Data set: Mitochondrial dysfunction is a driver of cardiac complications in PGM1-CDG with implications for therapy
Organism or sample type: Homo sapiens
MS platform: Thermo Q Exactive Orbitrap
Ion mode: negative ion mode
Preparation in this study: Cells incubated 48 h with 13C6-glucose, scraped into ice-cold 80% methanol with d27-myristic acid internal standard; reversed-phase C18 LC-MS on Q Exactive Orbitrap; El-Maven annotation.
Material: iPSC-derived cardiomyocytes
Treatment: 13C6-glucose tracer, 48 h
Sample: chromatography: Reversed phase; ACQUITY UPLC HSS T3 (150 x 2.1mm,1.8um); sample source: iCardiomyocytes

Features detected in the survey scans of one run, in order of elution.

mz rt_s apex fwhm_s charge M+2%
305.014 65 5.0e5 11 - -
517.092 65 4.9e5 10 - -
173.104 66 5.1e6 16 1 -
255.107 66 2.9e6 13 1 -
337.110 66 1.2e6 11 - -
131.083 66 1.2e6 29 - -
145.098 66 8.2e5 30 - -
501.117 66 7.8e5 10 1 -
583.121 66 5.4e5 10 1 -
599.095 66 5.2e5 10 - -
435.088 66 4.8e5 10 - -
665.123 66 4.5e5 10 - -
158.989 66 1.3e6 30 - -
419.114 66 1.0e6 12 - -
236.065 68 9.8e5 8 - -
299.006 68 7.2e5 21 - -
142.975 68 6.9e5 31 - -
217.003 70 1.9e6 21 1 -
333.950 71 5.3e5 20 - -
187.010 71 4.4e5 15 - -
414.956 72 4.9e5 20 - -
156.991 73 1.5e7 11 - -
320.996 77 1.2e7 6 - -
141.020 78 1.1e6 2 - -
320.996 80 1.1e7 7 - -
156.991 81 1.3e7 7 - -
127.001 81 7.3e6 12 - -
398.982 83 9.4e5 20 - -
317.976 84 3.5e6 21 - -
399.980 84 2.0e6 21 1 -
127.001 86 6.4e6 3 - -
316.978 86 1.4e6 20 1 37
232.975 86 1.1e6 20 - -
158.939 86 1.0e6 13 - -
131.046 87 8.8e6 2 - -
145.062 87 3.8e6 2 - -
74.025 87 1.5e6 2 - -
402.037 87 6.0e5 3 - -
220.119 87 5.7e5 3 - -
336.007 87 5.1e5 3 - -
418.011 87 4.6e5 2 - -
238.031 88 1.8e6 3 - -
295.052 88 1.6e6 3 1 -
320.033 88 1.4e6 3 - -
321.080 88 9.0e5 3 - -
377.055 88 6.4e5 3 - -
268.041 88 5.8e5 3 - -
156.028 88 9.2e6 3 1 -
213.049 88 7.6e6 4 1 -
104.035 88 5.5e6 2 - -
186.039 88 3.1e6 4 1 -
225.062 88 2.4e6 3 1 -
161.046 88 1.1e6 9 - -
172.002 88 7.3e5 3 - -
309.068 88 7.3e5 5 - -
229.023 88 6.1e5 5 - -
253.042 88 5.1e5 3 - -
142.012 88 5.0e5 3 - -
199.034 88 4.8e5 3 - -
254.088 89 1.5e7 3 1 -
88.041 89 7.2e6 2 - -
113.036 89 6.3e6 2 1 -
228.060 89 6.0e6 3 1 -
201.049 89 3.1e6 3 - -
171.039 89 3.0e6 2 - -
243.042 89 2.1e6 3 1 8
310.063 89 1.0e6 3 - -
250.985 89 6.8e5 5 - -
367.084 89 5.8e5 3 - -
244.034 89 5.4e5 3 - -
340.073 89 4.4e5 3 - -
311.109 89 1.1e7 5 1 -
130.051 89 8.1e6 2 - -
74.025 89 7.9e6 4 1 -
285.081 89 6.8e6 3 1 -
258.071 89 6.6e6 3 1 -
242.076 89 4.5e6 4 1 -
231.060 89 1.9e6 3 - -
185.055 89 1.5e6 4 - -
301.055 89 1.0e6 3 - -
111.020 89 9.6e5 5 - -
274.045 89 7.4e5 3 - -
324.078 89 7.1e5 3 - -
132.043 89 6.1e5 3 - -
439.117 89 4.4e5 2 - -
284.098 90 1.2e7 4 1 -
299.097 90 1.1e7 3 1 -
316.116 90 4.7e6 4 1 -
114.020 90 4.7e6 3 1 -
315.071 90 1.8e6 3 1 -
388.149 90 1.7e6 3 1 -
215.065 90 1.3e6 5 - -
453.133 90 1.1e6 3 - -
242.080 90 9.2e5 5 - -
95.025 90 8.8e5 5 - -
263.100 90 7.8e5 3 - -
361.137 90 7.8e5 3 - -
331.127 90 7.3e5 3 - -
426.122 90 6.7e5 3 - -
381.100 90 6.4e5 4 - -
